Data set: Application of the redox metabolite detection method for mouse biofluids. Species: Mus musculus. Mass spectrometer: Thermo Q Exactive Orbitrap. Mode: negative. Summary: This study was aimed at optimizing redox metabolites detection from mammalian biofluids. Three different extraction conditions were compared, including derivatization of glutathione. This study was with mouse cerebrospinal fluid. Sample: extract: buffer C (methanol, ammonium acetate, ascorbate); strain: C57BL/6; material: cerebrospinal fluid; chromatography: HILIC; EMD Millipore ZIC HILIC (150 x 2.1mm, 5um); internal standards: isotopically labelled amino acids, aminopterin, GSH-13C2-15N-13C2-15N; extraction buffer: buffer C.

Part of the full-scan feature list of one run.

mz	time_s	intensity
352.094	524	3.0e4
378.085	524	2.3e4
311.062	524	2.1e4
205.053	524	1.8e4
379.089	524	1.8e4
148.033	525	1.1e5
123.061	525	5.9e4
187.061	525	2.8e4
317.050	525	2.7e4
86.025	525	2.4e4
133.066	525	2.0e4
462.134	525	2.0e4
154.062	527	1.3e5
96.977	527	1.0e5
321.047	527	5.1e4
343.029	527	4.6e4
378.073	527	4.5e4
141.017	527	4.3e4
154.947	527	4.3e4
137.036	527	3.9e4
125.024	527	3.8e4
361.039	527	3.6e4
199.098	527	3.1e4
155.071	527	2.7e4
277.145	527	2.7e4
225.186	527	2.3e4
96.009	527	2.2e4
408.060	527	2.0e4
151.076	527	2.0e4
363.038	528	8.5e4
332.063	528	8.1e4
426.938	528	6.7e4
307.048	528	5.8e4
259.984	528	5.3e4
334.047	528	5.2e4
364.992	528	5.0e4
302.052	528	4.9e4
260.992	528	4.3e4
279.053	528	3.9e4
381.049	528	3.6e4
362.054	528	2.8e4
309.064	528	2.4e4
90.971	528	1.4e5
123.902	528	1.1e5
319.048	528	9.8e4
363.055	528	8.7e4
152.989	528	5.9e4
371.023	528	5.8e4
137.967	528	5.3e4
198.005	528	4.5e4
210.034	528	4.3e4
125.900	528	4.2e4
102.028	528	4.0e4
362.078	528	4.0e4
113.061	528	3.6e4
126.020	528	3.3e4
90.028	528	3.3e4
136.974	528	3.2e4
136.863	528	3.0e4
91.040	528	2.9e4
266.151	528	2.7e4
298.157	528	2.5e4
172.025	528	2.5e4
212.075	528	2.5e4
116.080	528	2.5e4
350.995	528	2.3e4
99.006	528	2.1e4
245.030	528	2.1e4
159.103	528	2.0e4
269.028	528	1.9e4
345.027	528	1.8e4
615.183	529	6.2e4
388.050	529	3.1e4
395.021	530	1.2e5
349.042	530	1.1e5
587.049	530	9.0e4
348.063	530	8.8e4
193.024	530	6.7e4
278.002	530	6.2e4
407.045	530	6.1e4
637.165	530	4.8e4
345.044	530	3.9e4
305.052	530	3.7e4
239.202	530	2.9e4
356.977	530	2.7e4
370.060	530	2.3e4
395.009	530	2.3e4
275.041	530	2.1e4
389.053	530	2.1e4
389.034	531	1.7e5
327.034	531	1.1e5
394.063	531	3.2e4
96.977	531	1.2e5
144.030	531	4.5e4
130.062	531	4.5e4
388.006	531	3.5e4
380.018	531	2.4e4
318.052	531	2.3e4
280.002	531	2.2e4
297.023	531	2.1e4
